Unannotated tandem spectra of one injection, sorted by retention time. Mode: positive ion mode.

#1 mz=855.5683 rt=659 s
(158.9629,100)
(191.1809,8)
(198.9712,9)
(203.1733,6)
(219.1698,6)
(283.0132,7)
(292.1956,6)
(313.2728,8)
(355.0723,12)
(359.0281,11)
(359.2491,9)
(360.0185,10)
(701.5366,7)
(702.5817,12)
(769.5824,7)
(770.5763,12)
(787.5863,8)
(789.4595,9)

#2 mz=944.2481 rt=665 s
(237.0780,89)
(238.0792,32)
(239.0771,33)
(299.0608,39)
(300.0601,23)
(301.0569,25)
(355.0679,73)
(356.0700,64)
(357.0675,59)
(358.0679,32)
(359.0273,47)
(360.0290,24)
(361.0242,23)
(371.1012,21)
(373.0933,30)
(430.0895,20)
(431.0857,27)
(944.2453,100)

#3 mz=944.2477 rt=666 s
(167.0509,24)
(223.0667,25)
(237.0772,97)
(238.0787,34)
(239.0754,26)
(299.0577,47)
(300.0665,23)
(301.0548,34)
(355.0695,100)
(356.0686,71)
(357.0679,82)
(358.0688,36)
(359.0250,38)
(361.0250,39)
(373.1072,23)
(430.0893,25)
(431.0883,31)
(944.2476,80)

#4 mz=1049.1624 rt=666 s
(132.1003,14)
(167.0516,35)
(225.0416,10)
(239.0913,14)
(241.0909,8)
(355.0709,8)
(418.9994,9)
(610.9921,9)
(743.9778,14)
(744.9724,16)
(745.9841,11)
(817.9962,8)
(819.0021,9)
(832.0373,17)
(833.0432,15)
(834.0555,14)
(851.0734,8)
(1049.1670,100)

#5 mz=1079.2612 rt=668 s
(239.0895,11)
(299.0588,15)
(300.0587,11)
(301.0525,11)
(355.0683,39)
(356.0702,39)
(357.0677,47)
(358.0622,16)
(359.0272,17)
(360.0242,9)
(361.0272,12)
(371.0991,16)
(372.0970,14)
(373.0939,24)
(430.0874,19)
(431.0850,12)
(1077.2656,100)
(1079.2614,96)

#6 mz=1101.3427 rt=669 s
(167.0507,22)
(223.0610,35)
(239.0928,40)
(299.0602,58)
(355.0676,100)
(356.0671,29)
(371.0981,77)
(372.0973,21)
(373.0998,20)
(429.0876,50)
(430.0904,21)
(445.1183,26)
(467.1033,31)
(541.1186,81)
(542.1201,42)
(543.1196,23)
(615.1396,36)
(616.1452,20)

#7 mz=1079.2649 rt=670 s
(299.0601,9)
(300.0609,5)
(301.0575,6)
(355.0683,23)
(356.0683,17)
(357.0666,20)
(358.0662,9)
(359.0266,8)
(360.0265,5)
(361.0252,7)
(371.1002,12)
(372.1005,9)
(373.0958,9)
(429.0880,8)
(430.0892,7)
(431.0842,7)
(1077.2654,100)
(1079.2639,94)

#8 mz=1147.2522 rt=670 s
(467.1017,24)
(507.0962,9)
(541.1198,100)
(542.1220,50)
(543.1159,36)
(544.1232,11)
(581.1135,31)
(582.1121,19)
(583.1113,11)
(615.1396,36)
(616.1379,19)
(617.1411,19)
(655.1346,16)
(1077.2675,38)
(1078.2634,43)
(1079.2661,48)
(1080.2649,27)
(1081.2584,13)

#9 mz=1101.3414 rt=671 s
(167.0541,24)
(239.0918,18)
(299.0600,46)
(355.0678,100)
(356.0701,36)
(357.0655,19)
(359.0252,32)
(371.0988,35)
(372.0984,17)
(373.0852,14)
(429.0858,25)
(431.0894,14)
(445.1221,18)
(467.1035,17)
(541.1202,53)
(542.1200,35)
(543.1174,24)
(615.1406,16)

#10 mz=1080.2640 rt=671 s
(299.0605,5)
(355.0688,10)
(356.0696,9)
(357.0644,13)
(358.0668,6)
(361.0255,5)
(371.0995,6)
(372.0996,5)
(373.0982,6)
(430.0880,5)
(431.0863,5)
(432.0862,4)
(1077.2638,76)
(1078.2639,100)
(1080.2632,63)

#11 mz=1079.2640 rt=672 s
(299.0612,13)
(301.0565,9)
(355.0687,29)
(356.0695,22)
(357.0668,23)
(358.0673,10)
(359.0270,11)
(360.0250,8)
(361.0247,11)
(371.0993,16)
(372.1007,11)
(373.0967,13)
(374.0953,7)
(429.0874,11)
(430.0866,9)
(431.0853,12)
(1077.2645,97)
(1079.2639,100)

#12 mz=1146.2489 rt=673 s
(467.0996,19)
(507.0918,11)
(541.1196,100)
(542.1198,53)
(543.1175,30)
(544.1205,11)
(581.1118,36)
(582.1118,17)
(583.1134,15)
(615.1390,31)
(616.1418,20)
(617.1356,12)
(655.1335,14)
(1077.2664,42)
(1078.2678,45)
(1079.2623,41)
(1080.2682,25)
(1081.2616,14)

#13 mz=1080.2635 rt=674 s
(299.0591,9)
(300.0599,6)
(301.0587,6)
(355.0674,19)
(356.0721,17)
(357.0668,17)
(358.0692,10)
(359.0284,8)
(359.0668,5)
(371.0978,6)
(372.0970,6)
(373.0981,9)
(429.0894,7)
(430.0891,6)
(431.0840,8)
(1077.2645,76)
(1078.2660,100)
(1080.2616,66)

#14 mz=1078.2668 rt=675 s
(167.0559,16)
(223.0604,19)
(239.0940,23)
(299.0611,29)
(300.0618,33)
(355.0672,72)
(356.0663,43)
(357.0682,46)
(358.0674,17)
(359.0261,33)
(360.0276,16)
(361.0192,22)
(371.0999,27)
(373.0880,15)
(429.0868,33)
(430.0877,17)
(431.0861,36)
(1078.2668,100)

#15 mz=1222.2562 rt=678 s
(223.0608,40)
(224.0658,20)
(225.0508,16)
(239.0923,25)
(297.0761,16)
(299.0584,59)
(355.0710,100)
(356.0740,34)
(357.0685,22)
(359.0282,16)
(371.1008,62)
(372.1008,17)
(373.0921,27)
(429.0906,40)
(430.0794,21)
(431.0850,17)
(445.1275,28)
(669.9561,14)

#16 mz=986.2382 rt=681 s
(167.0527,100)
(168.0526,11)
(239.0930,49)
(240.0910,22)
(299.0567,37)
(356.0637,16)
(359.0282,13)
(478.9640,18)
(534.9737,19)
(535.9684,11)
(552.9798,12)
(594.9377,15)
(668.9525,40)
(670.9490,19)
(671.9476,14)
(683.0172,19)
(684.0073,11)
(686.9702,12)

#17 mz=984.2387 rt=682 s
(147.0639,22)
(149.0409,21)
(167.0519,100)
(168.0545,18)
(225.0442,21)
(239.0928,75)
(299.0573,17)
(355.0643,43)
(359.0294,26)
(371.0964,19)
(478.9643,29)
(594.9380,19)
(668.9534,34)
(669.9640,39)
(670.9522,22)
(671.9509,15)
(758.0304,22)
(759.0181,16)

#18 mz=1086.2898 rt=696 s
(149.0446,11)
(167.0505,22)
(225.0415,33)
(239.0924,100)
(240.0867,10)
(295.1037,12)
(299.0615,15)
(355.0637,18)
(359.0521,17)
(415.0334,12)
(475.0073,12)
(534.9670,16)
(552.9953,13)
(608.9933,13)
(610.0122,13)
(639.1066,13)
(669.9583,11)
(758.0188,14)

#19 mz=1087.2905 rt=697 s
(167.0522,44)
(221.0839,14)
(222.0852,11)
(225.0412,14)
(239.0932,100)
(240.0926,24)
(295.1008,14)
(299.0597,22)
(314.1154,13)
(355.0676,16)
(356.0705,19)
(359.0320,18)
(422.0017,12)
(668.9677,13)
(669.9530,16)
(684.0045,12)
(757.0434,24)
(934.1727,12)

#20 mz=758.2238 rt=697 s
(167.0541,45)
(225.0406,34)
(239.0933,43)
(281.0493,17)
(299.0603,100)
(300.0607,35)
(301.0580,16)
(341.0163,13)
(344.9747,16)
(355.0672,35)
(359.0273,51)
(360.0292,16)
(361.0184,12)
(415.0336,38)
(416.0384,13)
(429.0869,17)
(503.1070,15)
(504.1084,12)

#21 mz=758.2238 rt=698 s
(167.0537,44)
(225.0414,27)
(239.0931,45)
(240.0957,11)
(281.0498,12)
(285.0084,9)
(299.0609,100)
(300.0617,24)
(301.0593,12)
(344.9767,12)
(355.0690,27)
(359.0281,57)
(360.0287,16)
(361.0260,9)
(415.0365,22)
(416.0385,9)
(429.0883,17)
(503.1082,10)

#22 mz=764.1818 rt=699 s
(167.0528,61)
(225.0400,35)
(227.0397,25)
(239.0935,54)
(240.0936,28)
(241.0914,26)
(299.0611,95)
(300.0616,65)
(301.0598,87)
(302.0588,30)
(357.0656,25)
(359.0274,52)
(360.0280,29)
(361.0276,58)
(362.0257,21)
(417.0350,32)
(418.0323,25)
(764.1820,100)

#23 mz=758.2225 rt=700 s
(167.0534,39)
(225.0408,28)
(239.0931,41)
(240.0942,9)
(281.0495,14)
(299.0602,100)
(300.0612,25)
(301.0590,13)
(344.9749,12)
(355.0689,28)
(359.0276,54)
(360.0282,17)
(361.0266,10)
(415.0363,27)
(416.0362,10)
(429.0886,19)
(430.0888,9)
(503.1077,13)

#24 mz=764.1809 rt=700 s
(167.0536,51)
(168.0531,22)
(225.0412,29)
(227.0385,21)
(239.0925,50)
(240.0923,29)
(241.0914,27)
(299.0609,84)
(300.0605,59)
(301.0574,69)
(302.0596,26)
(357.0666,22)
(359.0268,29)
(360.0286,35)
(361.0260,56)
(362.0244,24)
(417.0361,28)
(764.1814,100)

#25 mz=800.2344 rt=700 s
(149.0423,9)
(167.0527,39)
(225.0407,16)
(239.0933,28)
(240.0962,9)
(281.0474,13)
(299.0596,100)
(300.0609,29)
(301.0582,10)
(344.9757,11)
(355.0695,21)
(356.0668,8)
(359.0282,57)
(360.0288,19)
(415.0326,29)
(416.0363,9)
(429.0868,13)
(503.1077,8)

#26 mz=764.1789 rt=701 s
(167.0519,52)
(168.0532,20)
(225.0396,25)
(239.0923,38)
(240.0923,25)
(241.0904,22)
(299.0598,86)
(300.0605,56)
(301.0573,67)
(302.0591,25)
(357.0658,23)
(359.0256,35)
(360.0285,25)
(361.0234,44)
(362.0245,18)
(417.0331,30)
(431.0845,19)
(764.1779,100)

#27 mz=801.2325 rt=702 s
(167.0523,31)
(225.0398,24)
(239.0922,39)
(240.0945,8)
(281.0483,13)
(299.0587,100)
(300.0594,27)
(301.0573,15)
(344.9741,11)
(355.0682,19)
(359.0258,48)
(360.0275,18)
(361.0231,12)
(415.0361,23)
(416.0342,11)
(429.0836,15)
(503.1067,13)
(734.6662,10)

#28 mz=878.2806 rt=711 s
(181.0694,5)
(237.0770,100)
(238.0788,19)
(239.0745,12)
(311.0980,5)

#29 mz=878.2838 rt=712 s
(237.0771,100)
(238.0777,21)
(239.0754,11)
(311.0955,8)

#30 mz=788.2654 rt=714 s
(198.9713,5)
(237.0776,100)
(238.0799,30)
(239.0739,10)
(311.1017,5)

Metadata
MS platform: maXis
Run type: blank
Method: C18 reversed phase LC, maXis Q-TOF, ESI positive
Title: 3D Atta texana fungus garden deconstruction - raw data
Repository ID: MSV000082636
